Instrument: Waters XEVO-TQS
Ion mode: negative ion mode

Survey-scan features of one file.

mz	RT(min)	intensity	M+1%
848.458	8.53	1.7e7	-
822.275	8.53	1.7e7	-
744.685	8.53	1.6e7	-
795.131	8.53	1.6e7	-
822.019	8.53	1.6e7	-
770.228	8.56	3.4e7	-
770.292	8.56	3.3e7	-
847.498	8.56	3.1e7	-
743.788	8.56	3.0e7	-
770.164	8.56	3.0e7	-
847.626	8.56	3.0e7	-
743.916	8.56	2.9e7	-
770.484	8.56	2.9e7	-
743.980	8.56	2.9e7	-
770.356	8.56	2.7e7	-
744.300	8.56	2.7e7	-
770.420	8.56	2.7e7	-
744.108	8.56	2.7e7	-
744.044	8.56	2.6e7	-
770.100	8.56	2.6e7	-
770.548	8.56	2.5e7	-
744.172	8.56	2.4e7	-
847.562	8.56	2.4e7	-
770.868	8.56	2.4e7	-
770.612	8.56	2.3e7	-
744.364	8.56	2.3e7	-
847.114	8.56	2.3e7	-
770.036	8.56	2.2e7	-
770.676	8.56	2.2e7	-
744.236	8.56	2.2e7	-
770.740	8.56	2.2e7	-
769.012	8.56	2.2e7	-
847.754	8.56	2.1e7	-
770.804	8.56	2.0e7	-
822.339	8.56	1.8e7	-
744.621	8.56	1.7e7	-
848.522	8.56	1.7e7	-
795.195	8.56	1.5e7	-
795.067	8.56	1.5e7	-
770.932	8.60	3.1e7	-
847.690	8.60	2.7e7	-
848.394	8.60	1.7e7	-
794.363	8.60	1.6e7	-
794.171	8.60	1.6e7	-
794.555	8.63	1.7e7	-
795.259	8.63	1.5e7	-
832.838	8.67	2.8e7	-
790.394	8.67	2.3e7	-
848.138	8.67	1.9e7	-
790.202	8.67	1.9e7	-
847.050	8.67	1.9e7	-
790.522	8.67	1.9e7	-
790.714	8.67	1.9e7	-
790.074	8.67	1.6e7	-
848.714	8.67	1.4e7	-
834.182	8.70	3.3e7	-
834.246	8.70	3.3e7	-
762.098	8.70	3.3e7	-
762.034	8.70	3.3e7	-
834.118	8.70	3.3e7	-
832.902	8.70	3.3e7	-
834.502	8.70	3.2e7	-
833.990	8.70	3.1e7	-
833.862	8.70	3.1e7	-
761.970	8.70	3.0e7	-
169.415	8.70	2.9e7	-
834.438	8.70	2.9e7	-
790.458	8.70	2.9e7	-
762.994	8.70	2.8e7	-
762.930	8.70	2.8e7	-
762.738	8.70	2.8e7	-
763.058	8.70	2.7e7	-
834.374	8.70	2.7e7	-
847.370	8.70	2.7e7	-
762.866	8.70	2.6e7	-
762.802	8.70	2.5e7	-
763.186	8.70	2.5e7	-
763.250	8.70	2.5e7	-
763.314	8.70	2.4e7	-
834.630	8.70	2.3e7	-
834.566	8.70	2.3e7	-
763.570	8.70	2.3e7	-
763.506	8.70	2.3e7	-
761.906	8.70	2.2e7	-
790.330	8.70	2.1e7	-
790.266	8.70	2.0e7	-
834.694	8.70	2.0e7	-
790.586	8.70	2.0e7	-
790.138	8.70	1.9e7	-
790.650	8.70	1.9e7	-
763.698	8.70	1.8e7	-
763.442	8.73	2.4e7	-
763.378	8.73	2.3e7	-
763.634	8.73	2.0e7	-
771.060	8.77	3.2e7	-
771.892	8.77	2.8e7	-
212.895	8.77	1.7e7	-
212.959	8.77	1.5e7	-
771.572	8.80	3.4e7	-
770.996	8.80	3.3e7	-
771.636	8.80	3.0e7	-
771.700	8.80	2.6e7	-
771.828	8.80	2.5e7	-
772.148	8.80	2.3e7	-
771.956	8.80	2.3e7	-
772.084	8.80	2.2e7	-
772.405	8.80	2.1e7	-
772.213	8.80	2.1e7	-
772.021	8.80	2.1e7	-
744.749	8.80	2.1e7	-
180.813	8.80	1.4e7	-
181.005	8.80	1.2e7	-
296.649	8.84	3.2e7	-
61.507	8.84	2.6e7	-
296.585	8.84	1.9e7	-
312.721	8.84	1.6e7	-
181.069	8.84	1.2e7	-
180.877	8.87	1.4e7	-
180.749	8.87	1.4e7	-
247.857	8.87	1.3e7	-
316.947	8.87	1.3e7	-
247.729	8.87	1.3e7	-
180.685	8.87	1.2e7	-
180.941	8.87	1.2e7	-
312.529	8.90	2.2e7	-
327.000	8.90	1.5e7	-
213.023	8.90	1.4e7	-
247.473	8.90	1.3e7	-
297.738	8.90	1.3e7	-
316.563	8.90	1.2e7	-
61.571	8.94	3.1e7	-
311.889	8.94	3.0e7	-
62.275	8.94	2.3e7	-
310.544	8.94	2.3e7	-
327.064	8.94	1.9e7	-
327.256	8.94	1.4e7	-
312.209	8.97	3.2e7	-
312.081	8.97	3.2e7	-
326.487	8.97	3.2e7	-
297.546	8.97	2.8e7	-
136.371	8.97	2.7e7	-
338.589	8.97	2.3e7	-
326.679	8.97	2.3e7	-
340.318	8.97	1.9e7	-
168.390	8.97	1.9e7	-
326.871	8.97	1.5e7	-
212.831	8.97	1.4e7	-
178.380	8.97	1.3e7	-
224.997	8.97	1.2e7	-
312.273	9.01	3.4e7	-
312.337	9.01	3.2e7	-
312.401	9.01	2.9e7	-
339.805	9.01	2.8e7	-
340.126	9.01	2.5e7	-
340.254	9.01	2.3e7	-
340.189	9.01	2.3e7	-
313.169	9.01	1.6e7	-
327.128	9.01	1.5e7	-
312.977	9.01	1.4e7	-
313.041	9.01	1.3e7	-
316.691	9.01	1.3e7	-
848.074	9.01	1.1e7	-
326.551	9.04	2.6e7	-
312.657	9.04	1.8e7	-
61.443	9.04	1.7e7	-
213.087	9.04	1.6e7	-
312.785	9.04	1.2e7	-
298.122	9.04	1.1e7	-
298.058	9.04	1.0e7	-
723.879	9.07	3.3e7	-
749.614	9.07	3.3e7	-
724.263	9.07	3.1e7	-
724.199	9.07	3.0e7	-
749.550	9.07	2.7e7	-
312.465	9.07	2.6e7	-
724.519	9.07	2.5e7	-
135.410	9.07	2.5e7	-
724.583	9.07	2.4e7	-
326.615	9.07	2.3e7	-
749.678	9.07	2.3e7	-
297.610	9.07	2.3e7	-
339.869	9.07	2.3e7	-
339.933	9.07	2.3e7	-
340.061	9.07	2.2e7	-
750.062	9.07	2.1e7	-
750.126	9.07	2.0e7	-
340.446	9.07	2.0e7	-
312.593	9.07	2.0e7	-
339.997	9.07	2.0e7	-
340.382	9.07	2.0e7	-
749.806	9.07	1.9e7	-
724.711	9.07	1.9e7	-
340.574	9.07	1.9e7	-
326.743	9.07	1.8e7	-
297.674	9.07	1.7e7	-
327.192	9.07	1.7e7	-
750.382	9.07	1.6e7	-
340.510	9.07	1.6e7	-
724.839	9.07	1.6e7	-
326.936	9.07	1.5e7	-
